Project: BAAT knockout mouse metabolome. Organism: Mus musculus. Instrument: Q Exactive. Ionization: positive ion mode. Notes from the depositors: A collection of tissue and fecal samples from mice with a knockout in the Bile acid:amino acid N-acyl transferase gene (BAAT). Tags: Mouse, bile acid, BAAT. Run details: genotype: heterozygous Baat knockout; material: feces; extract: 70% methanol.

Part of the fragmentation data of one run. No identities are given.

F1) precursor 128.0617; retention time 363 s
m/e	height %
82.0648	40
92.9019	6
100.0757	12
128.0617	100

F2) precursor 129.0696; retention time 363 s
m/e	height %
66.9793	6
84.0442	13
84.0805	9
86.0064	7
129.0701	100
